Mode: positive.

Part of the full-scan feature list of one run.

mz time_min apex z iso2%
332.146 8.60 5.7e5 - -
83.060 8.60 5.5e5 - -
239.139 8.60 5.2e5 1 -
265.066 8.60 4.8e5 - -
124.087 8.60 4.8e5 - -
165.088 8.63 4.8e7 - -
156.077 8.63 3.2e7 1 1
118.079 8.63 3.6e6 - -
164.085 8.63 1.8e6 - -
107.065 8.63 1.7e6 - -
105.110 8.63 1.2e6 - -
110.071 8.63 1.2e6 - -
270.148 8.63 6.5e5 - -
164.091 8.63 6.5e5 - -
132.066 8.65 1.2e8 1 1
203.066 8.65 7.5e6 1 -
133.069 8.65 7.3e6 1 -
86.060 8.65 2.3e6 1 7
265.111 8.65 1.3e6 1 4
185.056 8.65 9.2e5 1 -
114.055 8.65 7.6e5 - -
184.073 8.65 5.6e5 - -
125.000 8.65 4.8e5 - -
310.113 8.68 9.8e5 - -
258.124 8.68 8.3e5 - -
90.055 8.68 5.7e5 - -
132.076 8.72 4.9e6 1 -
258.110 8.75 1.2e8 1 1
133.069 8.77 3.3e6 - -
280.091 8.80 1.1e6 1 -
258.121 8.80 6.3e5 - -
441.162 8.82 2.4e7 1 3
94.062 8.82 2.4e6 - -
90.055 8.82 2.1e6 - -
251.123 8.82 1.7e6 1 -
129.066 8.82 9.9e5 - -
666.131 8.90 1.3e6 1 7
146.092 8.90 5.3e5 - -
84.044 8.97 2.6e6 - -
104.107 9.00 2.6e6 - -
146.093 9.00 1.5e6 - -
169.058 9.07 2.5e6 1 -
293.145 9.07 5.3e5 - -
147.069 9.10 1.0e6 - -
130.088 9.12 9.0e5 - -
84.044 9.14 1.3e7 1 -
348.070 9.14 3.7e6 1 -
132.065 9.14 2.3e6 - -
130.046 9.14 2.2e6 - -
170.058 9.14 8.9e5 - -
136.062 9.14 5.5e5 - -
171.076 9.17 1.3e7 1 -
101.071 9.17 4.2e6 1 -
507.126 9.17 5.0e5 - -
130.050 9.19 3.4e8 1 1
147.076 9.19 3.2e8 1 1
131.053 9.19 2.0e7 1 -
148.080 9.19 1.8e7 1 -
664.115 9.19 6.9e6 1 7
126.022 9.19 9.0e5 - -
148.073 9.22 2.3e6 1 -
130.043 9.24 8.7e5 - -
130.058 9.24 5.5e5 - -
332.561 9.24 4.8e5 2 -
493.110 9.34 9.6e5 1 -
90.055 9.34 6.6e5 - -
133.061 9.36 5.5e7 1 1
87.055 9.36 3.7e6 1 -
104.070 9.36 2.3e6 1 -
116.034 9.36 2.0e6 1 -
131.118 9.36 1.8e6 - -
233.076 9.39 3.2e6 1 -
420.106 9.39 1.4e6 1 8
368.082 9.39 8.7e5 1 -
134.058 9.39 4.9e5 - -
74.023 9.39 4.8e5 - -
177.039 9.41 1.8e7 1 1
361.056 9.41 9.8e6 1 3
383.038 9.41 6.6e6 1 3
423.110 9.41 5.8e6 1 6
378.083 9.41 4.6e6 1 -
141.018 9.41 3.4e6 1 -
194.066 9.41 2.5e6 1 -
360.060 9.41 2.3e6 - -
129.018 9.41 2.1e6 1 -
382.042 9.41 1.7e6 - -
192.050 9.41 1.3e6 1 -
377.087 9.41 1.2e6 - -
95.013 9.41 1.2e6 - -
255.016 9.41 1.0e6 - -
237.006 9.41 1.0e6 - -
251.069 9.41 9.7e5 - -
276.998 9.41 8.7e5 - -
174.040 9.41 7.7e5 - -
373.037 9.41 6.7e5 - -
191.066 9.41 6.7e5 - -
399.012 9.41 6.5e5 1 -
199.021 9.44 2.6e6 1 -
743.089 9.44 6.5e5 1 -
416.067 9.44 5.1e5 - -
84.044 9.46 2.6e6 - -
76.039 9.46 1.5e6 - -
224.076 9.48 2.2e6 1 -
166.071 9.48 6.6e5 - -
375.040 9.48 5.9e5 1 -
551.073 9.48 5.8e5 1 19
76.039 9.51 4.2e6 - -
110.057 9.51 3.7e6 - -
88.039 9.51 8.0e5 - -
79.043 9.51 5.7e5 - -
190.071 9.51 5.6e5 - -
144.066 9.51 5.1e5 - -
308.090 9.53 1.6e8 1 4
106.050 9.53 1.3e7 1 -
162.076 9.53 3.7e6 1 -
132.066 9.53 2.8e6 1 -
179.048 9.53 1.9e6 - -
311.095 9.53 1.4e6 1 -
180.087 9.53 1.3e6 1 6
76.021 9.53 1.1e6 - -
233.059 9.53 9.2e5 1 -
466.099 9.53 5.5e5 - -
216.063 9.56 1.7e6 1 -
162.022 9.56 5.9e5 - -
110.057 9.58 2.8e6 - -
148.053 9.58 1.2e6 - -
508.110 9.58 1.0e6 1 -
84.044 9.61 1.1e7 - -
399.144 9.61 6.3e6 1 4
330.072 9.61 3.6e6 1 5
615.173 9.61 1.1e6 1 -
252.107 9.63 1.7e6 1 -
184.063 9.63 1.1e6 - -
130.054 9.63 1.0e6 - -
130.045 9.63 8.0e5 - -
346.046 9.63 5.2e5 - -
148.060 9.66 2.1e8 1 1
102.055 9.66 8.6e6 1 -
171.076 9.66 4.4e6 - -
491.157 9.66 2.0e6 1 -
149.064 9.68 1.2e7 1 1
154.074 9.68 4.7e6 - -
513.139 9.68 1.2e6 1 -
136.064 9.68 1.1e6 - -
184.005 9.68 7.0e5 3 -
131.053 9.70 5.8e6 - -
131.034 9.70 1.0e6 - -
184.073 9.73 3.7e8 1 1
148.055 9.73 1.3e6 - -
148.014 9.73 5.5e5 - -
148.109 9.73 5.4e5 - -
367.139 9.75 3.0e7 1 2
206.055 9.75 3.0e6 1 -
125.000 9.75 1.6e6 - -
98.984 9.75 7.5e5 - -
427.106 9.75 5.8e5 - -
222.029 9.75 5.1e5 - -
184.082 9.78 2.5e6 - -
184.066 9.78 2.0e6 - -
184.139 9.78 1.3e6 - -
185.071 9.78 1.2e6 - -
389.121 9.78 8.9e5 - -
184.008 9.80 8.1e5 - -
395.160 9.80 5.0e5 1 -
161.128 9.85 1.1e6 - -
184.005 9.85 6.5e5 - -
84.044 9.88 3.8e6 - -
262.050 9.92 4.8e6 1 2
118.086 9.92 2.3e6 - -
134.045 9.92 1.5e6 1 -
139.055 9.92 1.1e6 - -
378.068 9.92 1.0e6 1 -
414.104 9.92 4.8e5 1 -
263.087 9.95 6.4e5 1 -
356.086 10.00 7.5e5 1 -
173.021 10.02 7.7e6 1 -
195.003 10.02 1.7e6 - -
98.984 10.02 1.4e6 - -
345.034 10.02 1.1e6 1 -
320.073 10.02 6.0e5 - -
489.114 10.07 4.9e5 1 -
166.071 10.12 2.2e7 1 1
428.036 10.12 5.7e6 1 3
250.092 10.17 5.8e5 1 -
136.062 10.20 5.8e5 - -
171.149 10.27 7.2e5 - -
245.113 10.27 6.7e5 1 -
608.088 10.30 1.9e6 1 6
204.086 10.30 8.0e5 1 -
191.066 10.30 6.2e5 1 -
265.103 10.30 6.1e5 - -
230.066 10.32 8.0e5 1 -
293.097 10.35 4.6e6 1 2
210.061 10.37 7.0e5 1 -
249.045 10.42 4.5e6 - -
241.031 10.42 5.6e5 - -
231.097 10.45 1.0e6 1 -
263.123 10.67 1.1e7 1 1
231.011 10.70 5.4e5 1 -
335.073 10.72 7.3e5 1 -
203.053 10.77 1.6e6 1 -
244.079 10.77 8.6e5 1 -
104.107 10.90 1.0e6 - -
273.037 10.95 5.7e5 1 -
136.062 11.03 2.4e6 - -
529.970 11.05 2.3e6 1 16
570.999 11.05 2.2e6 1 15
508.003 11.07 1.7e7 1 3
212.095 11.07 7.9e6 1 4
136.062 11.12 4.0e6 1 -
737.993 11.12 2.0e6 1 18
226.056 11.17 6.6e6 1 2
231.011 11.20 2.8e6 1 2
291.129 11.20 6.2e5 1 -
334.076 11.20 5.5e5 1 -
405.009 11.22 8.5e5 1 -
442.063 11.22 7.9e5 1 5
584.088 11.22 6.5e5 1 5
422.035 11.22 5.5e5 1 -
88.039 11.30 1.3e6 - -
303.047 11.30 4.8e5 - -
131.045 11.32 5.8e5 - -
116.034 11.35 8.5e5 - -
177.051 11.37 4.4e7 1 1
134.045 11.37 2.9e7 1 1
159.040 11.37 5.9e6 1 1
353.093 11.37 2.8e6 1 3
74.023 11.37 5.7e5 - -
131.045 11.40 5.1e5 - -
199.033 11.42 9.4e6 1 -
375.075 11.42 8.0e5 1 -
427.095 11.42 6.8e5 1 10
215.006 11.44 4.9e5 1 9
431.102 11.44 4.8e5 1 -
710.076 11.49 1.7e6 - -
709.790 11.49 1.3e6 1 -
828.088 11.49 7.1e5 2 -
242.642 11.49 6.8e5 - -
827.921 11.49 4.8e5 3 -
710.219 11.52 1.0e6 - -
710.362 11.52 6.8e5 - -
305.097 11.54 3.3e6 1 2
709.933 11.54 1.6e6 1 -
277.103 11.54 1.2e6 1 -
828.422 11.54 5.2e5 - -
327.079 11.57 1.6e6 1 -
180.087 11.67 8.2e5 1 -
136.062 11.69 1.5e6 - -
226.056 11.69 1.2e6 1 -
231.011 11.72 2.2e6 1 2
340.080 11.77 2.3e6 1 3
293.102 11.77 1.0e6 1 -
613.158 11.95 1.0e7 1 10
619.166 11.95 1.9e6 1 8
635.141 11.95 1.0e6 1 10
464.097 12.00 8.1e5 1 3
188.176 12.00 4.9e5 1 -
502.002 12.18 1.3e6 1 4
484.976 12.20 1.2e6 1 4
341.069 12.20 6.3e5 1 5
444.031 12.20 5.1e5 1 -
483.992 12.51 8.9e5 1 3
133.097 12.54 5.7e5 1 -
306.093 12.67 1.1e7 1 -
611.178 12.67 6.3e5 1 9
148.061 12.67 5.5e5 1 -
328.075 12.69 5.9e6 1 2
633.160 12.69 3.3e6 1 6
263.087 12.69 1.9e6 1 2
344.049 12.69 1.1e6 1 7
161.129 12.82 9.1e5 1 -
523.998 13.16 1.8e6 1 3
155.127 13.57 4.5e6 - -
147.113 13.57 7.9e5 1 -
137.104 13.60 1.9e6 - -
130.086 13.60 8.5e5 1 -
344.058 13.88 9.1e5 1 -
322.076 13.94 1.9e6 1 2
171.149 14.09 6.5e5 - -
175.119 14.11 4.1e7 1 -
185.127 14.14 2.0e7 - -
184.124 14.14 8.6e5 - -
176.116 14.14 5.9e5 1 -
197.101 14.17 6.6e5 1 -
218.186 14.22 6.5e5 1 -
171.149 14.27 6.2e5 - -
146.165 15.43 1.3e6 - -
118.086 16.08 1.8e6 - -
146.165 16.08 1.5e6 - -
89.107 16.31 6.6e5 - -
171.149 16.57 5.9e5 - -
118.086 16.96 1.9e6 - -
146.165 17.25 1.5e6 - -
72.081 17.25 5.2e5 - -
144.982 17.40 5.6e5 - -
165.087 17.56 2.6e6 1 1
128.954 17.89 7.5e5 - -
72.081 17.97 6.2e5 - -
89.107 18.00 8.2e5 - -
144.982 18.18 7.5e5 - -
146.165 18.20 2.1e6 - -
128.913 18.35 5.8e5 - -
128.948 18.38 1.4e6 - -
128.991 18.40 8.8e5 - -
234.928 18.40 4.8e5 - -
128.916 18.43 6.1e5 - -
718.801 18.43 5.5e5 - -
581.838 18.45 5.9e5 - -
128.946 18.47 5.2e5 - -
128.949 18.50 1.7e6 - -
128.957 18.50 1.4e6 - -
128.915 18.50 1.1e6 - -
128.960 18.50 9.0e5 - -
447.849 18.50 8.5e5 1 -
541.819 18.50 6.5e5 - -
866.759 18.50 5.3e5 - -
169.949 18.50 5.3e5 - -
658.773 18.52 3.9e6 - -
928.758 18.52 1.3e6 1 -
358.918 18.52 1.3e6 - -
954.684 18.52 8.4e5 - -
665.820 18.52 7.8e5 - -
917.767 18.52 6.1e5 - -
910.722 18.52 4.8e5 - -
380.874 18.55 2.3e7 1 3
486.838 18.55 9.3e6 1 4
208.938 18.55 7.3e6 - -
632.846 18.55 5.4e6 1 -
716.828 18.55 4.5e6 1 -
530.829 18.55 4.3e6 1 -
314.902 18.55 4.2e6 - -
252.928 18.55 4.0e6 - -
592.803 18.55 3.6e6 - -
800.811 18.55 3.1e6 - -
720.774 18.55 1.9e6 1 -
610.864 18.55 1.8e6 1 5
968.775 18.55 1.7e6 - -
760.792 18.55 1.7e6 - -
990.758 18.55 1.5e6 1 -
804.758 18.55 1.4e6 1 -
811.802 18.55 1.3e6 1 -
698.765 18.55 1.3e6 - -
778.828 18.55 1.2e6 1 -
895.785 18.55 8.4e5 - -
864.783 18.55 8.2e5 - -
937.776 18.55 8.0e5 - -
842.801 18.55 8.0e5 - -
643.837 18.55 7.5e5 - -
612.837 18.55 6.2e5 - -
833.784 18.55 6.0e5 - -
634.819 18.55 5.6e5 - -
605.791 18.55 5.1e5 - -
499.827 18.55 5.0e5 - -
274.897 18.55 5.0e5 - -
946.792 18.55 5.0e5 - -
274.894 18.55 5.0e5 - -
802.782 18.55 4.9e5 - -
274.925 18.55 4.8e5 - -
128.953 18.57 2.5e8 1 1
234.917 18.57 8.7e7 1 1
340.881 18.57 3.8e7 1 2
168.946 18.57 3.7e7 - -
318.899 18.57 1.9e7 1 2
402.882 18.57 1.2e7 1 -
296.918 18.57 9.9e6 1 2
486.864 18.57 7.6e6 - -
464.882 18.57 6.9e6 1 5
570.846 18.57 5.6e6 1 5
380.899 18.57 5.6e6 1 3
654.829 18.57 5.4e6 - -
548.865 18.57 4.6e6 1 4
636.792 18.57 3.8e6 1 6
212.936 18.57 2.6e6 - -
884.793 18.57 2.5e6 1 -
694.846 18.57 2.1e6 1 -
826.738 18.57 1.4e6 - -
769.810 18.57 1.0e6 1 -
932.703 18.57 6.4e5 - -
791.792 18.57 6.2e5 - -
749.800 18.57 5.9e5 - -
623.828 18.57 5.7e5 - -
561.828 18.57 5.3e5 - -
601.847 18.57 5.2e5 - -
106.972 18.57 4.8e5 - -
274.910 18.59 7.0e7 1 2
424.864 18.59 1.1e7 1 3
508.847 18.59 5.1e6 1 -
592.829 18.59 4.2e6 1 -
614.810 18.59 3.6e6 - -
698.792 18.59 3.0e6 - -
906.775 18.59 2.3e6 1 -
420.866 18.59 2.2e6 - -
764.736 18.59 1.8e6 - -
354.895 18.59 1.6e6 - -
358.892 18.59 1.3e6 - -
685.828 18.59 1.2e6 - -
844.773 18.59 1.1e6 - -
727.819 18.59 1.1e6 - -
853.792 18.59 9.2e5 1 -
674.837 18.59 8.6e5 - -
